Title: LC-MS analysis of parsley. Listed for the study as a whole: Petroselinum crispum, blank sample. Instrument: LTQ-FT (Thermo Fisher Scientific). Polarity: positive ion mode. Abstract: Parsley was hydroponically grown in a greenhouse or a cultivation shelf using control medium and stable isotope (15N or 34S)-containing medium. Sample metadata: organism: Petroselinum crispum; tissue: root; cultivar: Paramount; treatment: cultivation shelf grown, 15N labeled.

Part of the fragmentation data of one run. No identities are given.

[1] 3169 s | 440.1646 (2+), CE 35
374.9494:100 366.0612:93 301.0463:24 401.9529:24 431.0101:22 322.9727:14 569.3392:6 311.1809:5 568.3427:4 284.6145:4 310.0416:3 601.2661:3

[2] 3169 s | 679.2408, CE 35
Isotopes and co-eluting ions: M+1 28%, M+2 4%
661.5023:100 660.5928:66 339.1077:65 649.0831:50 635.3212:48 321.2921:46 643.5692:35 613.1690:35 323.0599:28 642.8964:24 271.1545:22 503.5353:21 651.4189:20 310.1596:20

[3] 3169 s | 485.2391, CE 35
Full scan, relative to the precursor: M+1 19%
467.4273:100 219.2027:87 237.1312:39 307.3075:35 335.2882:11 353.2580:10 367.7019:9 439.3177:8 419.6760:8 449.4400:7 403.1646:6 405.4157:5 457.3394:5 381.8879:4

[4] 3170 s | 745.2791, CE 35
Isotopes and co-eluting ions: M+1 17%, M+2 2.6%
727.3840:100 597.3754:51 726.5034:27 579.3133:11 709.3141:11 435.4084:9 596.2108:7 615.3406:7 651.2641:7 614.3974:5 493.3488:4 669.4247:3

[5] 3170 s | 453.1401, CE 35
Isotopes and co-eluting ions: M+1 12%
435.2498:100 388.1779:96 443.9510:38 379.2601:32 415.1176:28 393.2184:18 231.1565:18 369.2613:17 436.5023:16 363.1888:13 354.2804:12 438.2743:11 437.2160:9 280.2247:9

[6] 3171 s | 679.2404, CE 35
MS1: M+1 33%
661.3294:100 339.1924:66 323.3860:50 311.2358:39 649.0389:32 643.1120:31 647.2969:31 555.3380:21 321.1413:21 291.3643:21 322.3142:20 660.3425:17 655.2291:16 340.0692:16

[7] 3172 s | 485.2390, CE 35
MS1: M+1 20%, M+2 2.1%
467.4240:100 219.2268:65 237.1983:58 307.3699:32 439.4776:11 466.7794:9 468.5277:9 363.3232:8 411.2570:6 463.3878:5 440.6616:5 475.9450:5 335.0946:5 330.9705:4

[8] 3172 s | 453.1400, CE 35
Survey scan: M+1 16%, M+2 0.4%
435.3198:100 205.0538:99 379.2048:55 444.2242:44 388.2206:41 323.2281:30 387.4009:22 378.1745:19 415.3001:19 349.2970:18 428.0316:17 231.0331:15 370.2583:15 444.9359:14

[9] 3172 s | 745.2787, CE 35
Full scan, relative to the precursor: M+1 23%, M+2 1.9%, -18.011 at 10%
727.3277:100 597.2736:57 726.4037:36 709.2932:16 596.2509:9 614.5579:8 435.2714:8 615.4111:8 651.3691:7 579.4405:7 417.3467:6 492.9720:5 668.2103:4 669.2514:4

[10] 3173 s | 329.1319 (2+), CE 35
320.2015:100 297.1100:55 527.3350:27 517.2748:9 131.0194:7 381.3103:5 274.2315:5 297.7527:5 526.4633:4

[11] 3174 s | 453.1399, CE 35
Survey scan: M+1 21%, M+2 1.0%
379.3996:100 205.1359:86 388.1085:71 444.2298:59 435.3451:48 415.3471:29 417.2167:28 405.6733:19 298.0370:17 391.0976:15 291.2337:15 343.2290:14 340.2304:12 329.2361:12

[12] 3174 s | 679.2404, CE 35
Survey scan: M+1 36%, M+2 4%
661.3635:100 311.1808:47 321.2385:43 339.1124:39 660.4576:34 648.8361:34 323.2195:29 517.3237:26 325.1628:24 322.1602:23 649.4628:17 455.0734:16 635.3860:15 537.2838:14

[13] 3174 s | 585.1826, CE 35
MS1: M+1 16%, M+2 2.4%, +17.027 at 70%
567.2745:100 566.3836:91 405.3458:86 549.4380:38 553.4738:32 311.1573:23 552.7985:17 437.3600:16 523.4415:16 509.4413:14 524.2994:14 455.3235:10 185.0455:10 423.2513:8

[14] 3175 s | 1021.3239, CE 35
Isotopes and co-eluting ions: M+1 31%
975.1909:100 519.1711:37 939.3779:18 957.2285:17 1003.2979:11 813.0991:8 727.2900:5 561.2618:5 433.0744:4 938.7230:3 379.2526:3 751.0388:3

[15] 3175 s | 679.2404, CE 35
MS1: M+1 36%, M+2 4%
661.5668:100 339.1242:39 662.5335:33 323.0871:29 647.4321:28 312.0436:24 649.1640:22 311.2263:19 650.5182:17 549.3378:16 635.4221:15 340.3448:14 644.4483:14 517.3032:13

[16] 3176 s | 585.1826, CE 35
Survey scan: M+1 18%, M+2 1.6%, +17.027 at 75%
567.3624:100 405.3236:98 566.4062:81 553.4980:31 387.2638:16 455.1236:12 539.1214:12 549.3558:11 437.1964:11 311.2066:9 419.2913:9 540.3688:8 404.1813:8 524.3381:8

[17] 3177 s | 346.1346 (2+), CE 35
301.0961:100 337.0118:81 246.0736:65 285.1808:17 569.1349:17 561.3361:11 281.0402:6 131.0012:6 259.0439:6 314.0403:6 311.2077:4 323.1465:4 123.0066:4 282.0517:3

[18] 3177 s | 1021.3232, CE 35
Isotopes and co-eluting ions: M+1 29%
975.2229:100 519.2016:42 939.2303:20 957.3440:18 1003.0974:11 813.3258:9 432.9937:5 727.2935:4

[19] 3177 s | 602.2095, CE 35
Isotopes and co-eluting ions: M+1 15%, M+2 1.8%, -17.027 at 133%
453.1512:100 205.1304:40 452.5505:17 584.2007:17 363.0524:16 345.0683:16 584.9552:11 583.2964:11 381.0376:7 592.6380:4 471.3419:3 327.1976:3

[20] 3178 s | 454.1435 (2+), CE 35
380.0954:100 389.3323:78 444.8711:64 388.4436:62 435.3286:50 206.1253:44 205.1177:23 416.1228:21 436.4408:19 291.3361:17 235.2094:17 438.3222:16 407.8238:16 474.3878:12

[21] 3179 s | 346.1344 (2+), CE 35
301.1161:100 337.0314:70 246.0488:65 285.1367:15 569.2522:12 561.3848:9 130.9253:6 281.1646:6 314.0962:6 259.0785:5 311.1754:4 323.1660:4 122.9729:4 284.1854:3

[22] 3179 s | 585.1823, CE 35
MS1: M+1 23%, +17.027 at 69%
405.3143:100 567.3687:34 566.3650:32 553.3239:10 311.1313:9 437.4196:9 387.2715:7 549.4600:5 524.5512:5 419.2291:4 277.1900:3 423.2480:3 454.3340:3

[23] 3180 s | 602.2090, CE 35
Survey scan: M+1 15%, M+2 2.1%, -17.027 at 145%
453.0082:100 205.0028:26 362.9266:15 345.0992:15 584.8162:14 381.0103:10 583.3384:10 471.3897:5 327.1503:4 409.1299:4 584.1526:4

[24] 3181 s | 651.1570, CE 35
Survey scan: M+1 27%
271.0755:100 519.1441:64 565.1971:6 433.1544:5

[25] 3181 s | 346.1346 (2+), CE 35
301.0886:100 337.0020:77 246.0061:60 569.3161:13 285.1699:12 561.4233:7 130.8610:6 281.1069:5 314.1607:5 259.0771:5 311.1991:4 323.1709:4 284.3871:4 122.9483:4

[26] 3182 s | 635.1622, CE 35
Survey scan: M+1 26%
255.0484:100 503.1740:91 417.2253:5 549.0891:4 459.2592:3 387.2286:3

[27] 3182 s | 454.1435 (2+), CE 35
389.3237:100 436.3147:97 435.4934:96 444.9128:85 380.1051:75 380.7693:71 205.0247:69 388.5587:65 416.3030:58 206.1560:56 406.3387:23 241.2730:21 409.1639:19 323.2093:18

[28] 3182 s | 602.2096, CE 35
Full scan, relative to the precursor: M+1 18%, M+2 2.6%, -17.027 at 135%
452.9628:100 205.1002:28 345.0350:15 584.9832:11 584.2789:10 362.9531:9 381.0070:6 583.3237:6 327.0038:4 409.1727:4 435.3383:3 230.8832:3

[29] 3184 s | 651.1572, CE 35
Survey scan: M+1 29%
271.0950:100 519.1602:66 565.1232:6 433.1878:5 475.2078:4

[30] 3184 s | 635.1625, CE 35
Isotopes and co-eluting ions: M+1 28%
255.0421:100 503.1406:92 417.1476:6 549.1798:4
